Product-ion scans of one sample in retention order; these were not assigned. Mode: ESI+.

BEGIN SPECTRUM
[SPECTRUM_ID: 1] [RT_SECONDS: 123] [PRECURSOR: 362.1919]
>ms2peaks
mz 80.0538 rel_int 5
mz 89.0601 rel_int 21
mz 102.0698 rel_int 4
mz 107.0728 rel_int 2
mz 110.0646 rel_int 2
mz 116.0690 rel_int 2
mz 133.0883 rel_int 9
mz 134.0868 rel_int 3
mz 143.0878 rel_int 3
mz 144.0762 rel_int 5
mz 145.0629 rel_int 2
mz 155.0992 rel_int 2
mz 161.0669 rel_int 4
mz 172.0743 rel_int 2
mz 174.0588 rel_int 2
mz 178.0482 rel_int 2
mz 179.1019 rel_int 3
mz 181.0382 rel_int 3
mz 184.0085 rel_int 3
mz 184.0840 rel_int 3
mz 186.0518 rel_int 3
mz 212.9210 rel_int 2
mz 214.0891 rel_int 2
mz 215.0707 rel_int 3
mz 218.0959 rel_int 3
mz 240.2024 rel_int 3
mz 267.1800 rel_int 2
mz 311.0811 rel_int 2
mz 315.1440 rel_int 4
mz 332.6631 rel_int 2
mz 343.1530 rel_int 3
mz 345.0993 rel_int 2
mz 359.6789 rel_int 3
mz 360.1834 rel_int 9
mz 360.6678 rel_int 2
mz 362.1912 rel_int 100
END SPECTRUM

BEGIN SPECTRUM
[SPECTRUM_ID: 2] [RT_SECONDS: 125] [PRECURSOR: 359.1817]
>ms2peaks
mz 89.0581 rel_int 32
mz 102.0561 rel_int 10
mz 126.0961 rel_int 11
mz 131.9674 rel_int 9
mz 132.0648 rel_int 10
mz 133.0890 rel_int 56
mz 135.1035 rel_int 10
mz 144.0774 rel_int 21
mz 146.0262 rel_int 13
mz 161.0683 rel_int 14
mz 167.0898 rel_int 16
mz 174.0850 rel_int 12
mz 174.9832 rel_int 12
mz 175.0343 rel_int 10
mz 181.0641 rel_int 14
mz 189.0471 rel_int 27
mz 191.0981 rel_int 12
mz 192.0878 rel_int 10
mz 197.0569 rel_int 20
mz 205.0926 rel_int 9
mz 207.0537 rel_int 16
mz 208.0981 rel_int 14
mz 214.0433 rel_int 11
mz 230.1125 rel_int 10
mz 250.0466 rel_int 10
mz 251.0754 rel_int 30
mz 257.1042 rel_int 10
mz 259.0937 rel_int 13
mz 271.0656 rel_int 9
mz 275.1503 rel_int 10
mz 279.0233 rel_int 10
mz 299.0617 rel_int 16
mz 303.1077 rel_int 12
mz 357.1358 rel_int 12
mz 357.1795 rel_int 14
mz 359.1837 rel_int 100
END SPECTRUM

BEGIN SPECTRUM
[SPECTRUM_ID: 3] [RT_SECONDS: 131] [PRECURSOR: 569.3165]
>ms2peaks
mz 122.0641 rel_int 9
mz 160.0751 rel_int 10
mz 176.1231 rel_int 10
mz 181.0421 rel_int 10
mz 181.0688 rel_int 9
mz 182.1003 rel_int 9
mz 185.0896 rel_int 9
mz 188.0751 rel_int 10
mz 199.0803 rel_int 9
mz 211.0032 rel_int 9
mz 212.1104 rel_int 9
mz 261.1289 rel_int 13
mz 267.1041 rel_int 11
mz 269.0454 rel_int 9
mz 277.0921 rel_int 11
mz 278.0782 rel_int 9
mz 278.1228 rel_int 12
mz 296.1093 rel_int 9
mz 305.1454 rel_int 9
mz 319.9295 rel_int 9
mz 325.0450 rel_int 9
mz 334.0528 rel_int 9
mz 339.0454 rel_int 10
mz 363.1226 rel_int 9
mz 369.1247 rel_int 9
mz 381.1086 rel_int 11
mz 398.0909 rel_int 9
mz 408.1588 rel_int 13
mz 411.1942 rel_int 9
mz 446.0349 rel_int 12
mz 523.3138 rel_int 9
mz 550.0385 rel_int 9
mz 550.0803 rel_int 9
mz 551.0970 rel_int 9
mz 566.2580 rel_int 14
mz 569.3165 rel_int 100
END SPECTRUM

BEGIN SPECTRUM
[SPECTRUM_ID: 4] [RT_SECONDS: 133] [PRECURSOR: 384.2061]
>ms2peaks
mz 89.0584 rel_int 12
mz 102.0649 rel_int 2
mz 110.0585 rel_int 1
mz 115.0705 rel_int 2
mz 116.0735 rel_int 2
mz 124.0782 rel_int 3
mz 133.0838 rel_int 10
mz 144.0733 rel_int 3
mz 146.0958 rel_int 3
mz 150.9806 rel_int 2
mz 160.0068 rel_int 2
mz 166.0870 rel_int 3
mz 167.0785 rel_int 1
mz 171.0277 rel_int 1
mz 175.1006 rel_int 2
mz 177.1141 rel_int 5
mz 188.1074 rel_int 3
mz 207.0545 rel_int 2
mz 211.0166 rel_int 1
mz 221.1325 rel_int 2
mz 234.1148 rel_int 1
mz 250.9849 rel_int 1
mz 278.1031 rel_int 2
mz 283.1738 rel_int 2
mz 301.0879 rel_int 2
mz 311.1581 rel_int 1
mz 312.1023 rel_int 2
mz 318.2056 rel_int 1
mz 331.2017 rel_int 1
mz 336.1841 rel_int 1
mz 357.3563 rel_int 1
mz 381.0669 rel_int 2
mz 381.6955 rel_int 9
mz 382.1420 rel_int 2
mz 382.1988 rel_int 5
mz 384.2043 rel_int 100
END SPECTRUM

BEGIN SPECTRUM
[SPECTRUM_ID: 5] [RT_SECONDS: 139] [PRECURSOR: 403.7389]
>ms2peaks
mz 89.0595 rel_int 100
mz 90.0619 rel_int 5
mz 102.0668 rel_int 5
mz 133.0848 rel_int 70
mz 139.0478 rel_int 5
mz 144.0768 rel_int 15
mz 161.0637 rel_int 8
mz 163.0283 rel_int 10
mz 166.0900 rel_int 50
mz 177.1083 rel_int 16
mz 178.1139 rel_int 7
mz 181.0382 rel_int 5
mz 188.1049 rel_int 19
mz 189.0445 rel_int 5
mz 195.0912 rel_int 7
mz 196.0845 rel_int 8
mz 205.0885 rel_int 8
mz 207.0542 rel_int 19
mz 221.1361 rel_int 8
mz 225.0621 rel_int 5
mz 232.1276 rel_int 6
mz 233.0696 rel_int 8
mz 239.1519 rel_int 5
mz 243.1143 rel_int 6
mz 251.0791 rel_int 14
mz 256.1339 rel_int 5
mz 277.0938 rel_int 7
mz 278.0976 rel_int 5
mz 283.1683 rel_int 5
mz 321.1272 rel_int 6
mz 347.1707 rel_int 5
mz 391.1847 rel_int 5
mz 401.2043 rel_int 6
mz 401.2729 rel_int 14
mz 402.1824 rel_int 5
END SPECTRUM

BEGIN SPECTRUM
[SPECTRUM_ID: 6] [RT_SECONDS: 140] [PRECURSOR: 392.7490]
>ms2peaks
mz 80.0543 rel_int 8
mz 87.0458 rel_int 9
mz 88.0450 rel_int 2
mz 89.0596 rel_int 100
mz 90.0637 rel_int 4
mz 102.0678 rel_int 12
mz 103.0389 rel_int 4
mz 107.0702 rel_int 3
mz 117.0915 rel_int 2
mz 124.0792 rel_int 17
mz 127.0941 rel_int 2
mz 131.0712 rel_int 3
mz 133.0156 rel_int 2
mz 133.0847 rel_int 73
mz 144.0770 rel_int 16
mz 146.0908 rel_int 8
mz 153.0832 rel_int 2
mz 155.0991 rel_int 16
mz 164.1032 rel_int 8
mz 166.0889 rel_int 16
mz 168.1051 rel_int 2
mz 173.0787 rel_int 2
mz 175.0967 rel_int 3
mz 177.1131 rel_int 47
mz 188.1039 rel_int 3
mz 195.0803 rel_int 2
mz 199.1304 rel_int 6
mz 203.1330 rel_int 2
mz 221.1366 rel_int 8
mz 265.1711 rel_int 3
mz 283.1783 rel_int 9
mz 344.1543 rel_int 2
mz 374.2356 rel_int 5
mz 375.1197 rel_int 2
mz 375.2379 rel_int 2
mz 391.1961 rel_int 4
END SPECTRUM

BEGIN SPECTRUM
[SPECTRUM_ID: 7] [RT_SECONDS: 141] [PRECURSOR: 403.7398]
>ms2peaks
mz 87.0423 rel_int 12
mz 89.0592 rel_int 100
mz 90.0656 rel_int 8
mz 102.0669 rel_int 9
mz 103.0379 rel_int 15
mz 131.0715 rel_int 6
mz 133.0850 rel_int 96
mz 144.0768 rel_int 44
mz 146.0883 rel_int 6
mz 147.0641 rel_int 5
mz 161.0694 rel_int 8
mz 163.0294 rel_int 14
mz 166.0896 rel_int 41
mz 172.0825 rel_int 7
mz 175.0961 rel_int 7
mz 177.1109 rel_int 33
mz 181.0386 rel_int 6
mz 188.1040 rel_int 21
mz 195.1207 rel_int 7
mz 196.0869 rel_int 13
mz 199.1285 rel_int 7
mz 207.0520 rel_int 15
mz 210.1176 rel_int 19
mz 217.1049 rel_int 11
mz 221.1380 rel_int 9
mz 225.0697 rel_int 6
mz 227.1173 rel_int 5
mz 232.1296 rel_int 10
mz 233.0702 rel_int 11
mz 251.0806 rel_int 29
mz 277.0953 rel_int 12
mz 283.1714 rel_int 9
mz 331.1798 rel_int 5
mz 402.1652 rel_int 9
mz 402.2018 rel_int 8
END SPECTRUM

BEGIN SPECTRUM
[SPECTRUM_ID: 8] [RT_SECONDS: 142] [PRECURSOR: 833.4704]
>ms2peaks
mz 89.0588 rel_int 1
mz 133.0846 rel_int 2
mz 177.1062 rel_int 1
mz 419.2267 rel_int 1
mz 812.4968 rel_int 1
mz 829.5203 rel_int 2
mz 830.5270 rel_int 1
mz 833.4715 rel_int 100
END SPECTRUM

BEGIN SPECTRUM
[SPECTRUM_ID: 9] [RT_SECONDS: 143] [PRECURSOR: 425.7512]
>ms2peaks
mz 87.0430 rel_int 6
mz 89.0595 rel_int 100
mz 103.0757 rel_int 5
mz 107.0726 rel_int 6
mz 124.0808 rel_int 8
mz 131.0728 rel_int 4
mz 133.0848 rel_int 65
mz 134.0904 rel_int 4
mz 144.0769 rel_int 36
mz 154.0482 rel_int 4
mz 163.0279 rel_int 14
mz 166.0906 rel_int 37
mz 175.0970 rel_int 8
mz 177.1115 rel_int 29
mz 181.0395 rel_int 6
mz 188.1028 rel_int 17
mz 189.0431 rel_int 4
mz 207.0528 rel_int 9
mz 208.0560 rel_int 3
mz 210.1139 rel_int 4
mz 217.1061 rel_int 4
mz 218.0994 rel_int 6
mz 221.1392 rel_int 10
mz 232.1304 rel_int 8
mz 233.0681 rel_int 4
mz 239.1205 rel_int 3
mz 251.0808 rel_int 14
mz 276.1606 rel_int 5
mz 277.0949 rel_int 7
mz 283.1746 rel_int 6
mz 406.2149 rel_int 5
mz 424.2089 rel_int 4
END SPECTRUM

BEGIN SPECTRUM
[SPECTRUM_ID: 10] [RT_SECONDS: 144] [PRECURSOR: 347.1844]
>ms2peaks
mz 81.0320 rel_int 10
mz 83.0535 rel_int 6
mz 95.0466 rel_int 6
mz 105.0708 rel_int 10
mz 116.0676 rel_int 7
mz 127.0547 rel_int 7
mz 127.1137 rel_int 6
mz 131.0502 rel_int 10
mz 131.0865 rel_int 6
mz 137.0251 rel_int 14
mz 145.0656 rel_int 12
mz 147.0440 rel_int 45
mz 147.1166 rel_int 13
mz 157.0973 rel_int 6
mz 165.0105 rel_int 8
mz 168.0952 rel_int 6
mz 171.0552 rel_int 7
mz 171.0783 rel_int 10
mz 207.1182 rel_int 7
mz 220.1100 rel_int 6
mz 221.0570 rel_int 7
mz 249.1325 rel_int 10
mz 267.0662 rel_int 23
mz 287.0897 rel_int 8
mz 293.1546 rel_int 8
mz 309.0756 rel_int 31
mz 311.0930 rel_int 7
mz 313.1781 rel_int 7
mz 327.1010 rel_int 8
mz 328.1106 rel_int 9
mz 329.1022 rel_int 6
mz 329.1481 rel_int 7
mz 333.1848 rel_int 7
mz 334.1847 rel_int 8
mz 345.1481 rel_int 9
mz 347.1860 rel_int 100
END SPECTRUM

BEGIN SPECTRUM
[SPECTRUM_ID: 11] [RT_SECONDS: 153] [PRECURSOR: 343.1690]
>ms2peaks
mz 112.0789 rel_int 5
mz 116.8716 rel_int 5
mz 120.0816 rel_int 9
mz 130.0666 rel_int 10
mz 131.0721 rel_int 7
mz 147.0296 rel_int 6
mz 149.0954 rel_int 4
mz 177.1618 rel_int 5
mz 184.0978 rel_int 8
mz 196.1067 rel_int 7
mz 198.1154 rel_int 5
mz 199.0567 rel_int 8
mz 209.0814 rel_int 5
mz 216.0669 rel_int 7
mz 217.0900 rel_int 4
mz 223.1306 rel_int 5
mz 224.1381 rel_int 6
mz 228.0321 rel_int 5
mz 229.0983 rel_int 9
mz 237.1249 rel_int 4
mz 250.8219 rel_int 5
mz 252.0211 rel_int 6
mz 259.0898 rel_int 7
mz 281.1125 rel_int 5
mz 283.0781 rel_int 7
mz 283.2651 rel_int 11
mz 285.1113 rel_int 4
mz 290.0465 rel_int 4
mz 297.0734 rel_int 5
mz 303.1819 rel_int 5
mz 315.6779 rel_int 5
mz 321.1364 rel_int 5
mz 332.1468 rel_int 4
mz 336.0746 rel_int 6
mz 341.1552 rel_int 10
mz 343.1680 rel_int 100
END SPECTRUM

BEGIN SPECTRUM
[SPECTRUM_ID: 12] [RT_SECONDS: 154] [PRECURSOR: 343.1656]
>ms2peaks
mz 86.0991 rel_int 5
mz 132.0454 rel_int 4
mz 134.0589 rel_int 4
mz 137.0633 rel_int 5
mz 141.0912 rel_int 4
mz 160.1128 rel_int 4
mz 166.0534 rel_int 7
mz 167.0772 rel_int 4
mz 170.0777 rel_int 6
mz 175.0550 rel_int 4
mz 175.1110 rel_int 4
mz 188.0672 rel_int 4
mz 204.0725 rel_int 5
mz 209.1148 rel_int 6
mz 210.0651 rel_int 5
mz 213.0245 rel_int 4
mz 213.0981 rel_int 4
mz 218.0365 rel_int 4
mz 219.0783 rel_int 4
mz 229.1591 rel_int 4
mz 238.0563 rel_int 6
mz 239.1094 rel_int 7
mz 240.0471 rel_int 4
mz 264.1281 rel_int 4
mz 278.9938 rel_int 5
mz 283.1563 rel_int 4
mz 307.1966 rel_int 5
mz 308.9371 rel_int 4
mz 311.1267 rel_int 5
mz 312.1588 rel_int 4
mz 325.1156 rel_int 6
mz 327.0967 rel_int 6
mz 331.0906 rel_int 5
mz 341.1519 rel_int 15
mz 341.1882 rel_int 15
mz 343.1634 rel_int 100
END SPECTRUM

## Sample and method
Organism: Homo sapiens
Acquired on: maXis
Study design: Stool or swab samples from American Gut Project participants were compared by dietary plant diversity: people eating more than 30 types of plants per week versus fewer than 10. Untargeted LC-MS data were processed with MZmine for feature-based molecular networking.
Sample: method: maXis QTOF LC-MS
Title: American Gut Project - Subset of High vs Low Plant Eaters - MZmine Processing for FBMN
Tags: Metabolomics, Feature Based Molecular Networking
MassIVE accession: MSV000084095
